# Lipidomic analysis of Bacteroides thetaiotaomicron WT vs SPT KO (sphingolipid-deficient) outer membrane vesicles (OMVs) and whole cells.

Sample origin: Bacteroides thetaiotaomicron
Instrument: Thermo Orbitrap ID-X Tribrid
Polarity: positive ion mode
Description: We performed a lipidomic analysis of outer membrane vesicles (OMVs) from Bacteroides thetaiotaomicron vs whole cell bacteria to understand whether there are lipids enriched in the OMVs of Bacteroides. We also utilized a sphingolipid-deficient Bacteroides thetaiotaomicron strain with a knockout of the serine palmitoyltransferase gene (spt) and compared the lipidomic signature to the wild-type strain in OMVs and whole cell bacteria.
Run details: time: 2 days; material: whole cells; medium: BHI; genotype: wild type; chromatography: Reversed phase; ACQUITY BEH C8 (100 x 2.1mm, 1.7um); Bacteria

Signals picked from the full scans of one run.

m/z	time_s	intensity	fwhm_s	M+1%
249.085	36	1.7e5	2	14
245.100	36	1.0e5	2	-
366.106	36	7.6e4	2	-
511.324	37	1.0e5	3	-
240.084	37	8.5e4	1	-
289.089	37	7.9e4	3	-
347.211	37	3.8e5	4	15
282.120	37	2.2e5	2	-
279.134	37	9.0e4	3	-
553.247	38	4.8e5	1	-
371.228	38	4.4e5	2	16
348.190	38	4.2e5	2	26
509.220	38	4.1e5	1	12
249.061	38	4.1e5	2	-
304.177	38	3.8e5	2	21
415.254	38	3.7e5	1	17
465.194	38	3.7e5	2	-
636.343	38	3.5e5	1	-
261.131	38	3.5e5	2	-
298.097	38	3.5e5	2	17
421.168	38	3.5e5	1	-
377.142	38	3.4e5	2	-
242.186	38	3.2e5	2	-
446.260	38	3.2e5	1	-
308.158	38	3.2e5	2	-
301.119	38	3.1e5	2	-
344.228	38	3.1e5	1	-
459.280	38	3.1e5	1	-
499.259	38	3.1e5	2	73
296.197	38	3.0e5	2	-
250.116	38	3.0e5	2	-
327.201	38	2.8e5	1	-
324.153	38	2.8e5	2	-
276.171	38	2.7e5	2	-
283.175	38	2.5e5	1	-
463.295	38	2.3e5	2	35
474.255	38	2.3e5	2	36
264.132	38	2.3e5	1	-
399.235	38	2.3e5	2	-
285.135	38	2.3e5	2	-
317.121	38	2.2e5	1	-
419.233	38	2.2e5	2	-
321.144	38	2.1e5	1	-
521.241	38	2.1e5	1	-
372.176	38	2.0e5	1	-
329.201	38	2.0e5	2	-
302.171	38	2.0e5	2	-
273.095	38	2.0e5	1	-
597.273	38	1.9e5	1	-
333.116	38	1.8e5	2	-
459.726	38	1.8e5	1	-
380.193	38	1.8e5	2	-
481.262	38	1.8e5	1	-
262.201	38	1.6e5	2	-
440.250	38	1.6e5	2	-
245.096	38	1.6e5	2	-
440.214	38	1.6e5	2	-
468.282	38	1.6e5	2	-
443.212	38	1.6e5	2	-
497.236	38	1.6e5	1	-
541.261	38	1.5e5	1	-
615.281	38	1.4e5	2	-
622.364	38	1.3e5	2	-
681.357	38	1.3e5	2	-
405.213	38	1.3e5	1	-
624.335	38	1.3e5	2	-
299.079	38	1.3e5	2	-
414.235	38	1.3e5	2	-
444.244	38	1.3e5	2	-
684.347	38	1.2e5	1	-
393.116	38	1.2e5	1	-
511.251	38	1.2e5	1	-
204.042	38	1.2e5	2	-
339.185	38	1.2e5	1	-
447.227	38	1.2e5	2	-
298.116	38	1.2e5	1	-
400.218	38	1.2e5	2	-
430.229	38	1.1e5	1	-
378.706	38	1.1e5	1	-
258.074	38	1.1e5	2	-
312.192	38	1.1e5	2	-
698.408	38	1.1e5	2	-
328.160	38	1.0e5	2	-
525.287	38	1.0e5	1	-
323.085	38	1.0e5	2	-
402.234	38	1.0e5	1	36
238.107	38	1.0e5	2	-
456.245	38	9.4e4	2	-
330.166	38	9.2e4	1	-
527.283	38	9.1e4	2	-
470.261	38	9.1e4	2	-
421.285	38	9.1e4	1	-
222.112	38	9.0e4	84	-
225.123	38	8.9e4	1	-
703.339	38	8.7e4	1	-
399.186	38	8.6e4	2	-
399.127	38	8.6e4	1	-
355.160	38	8.5e4	1	-
286.176	38	8.5e4	2	-
896.462	38	8.5e4	1	-
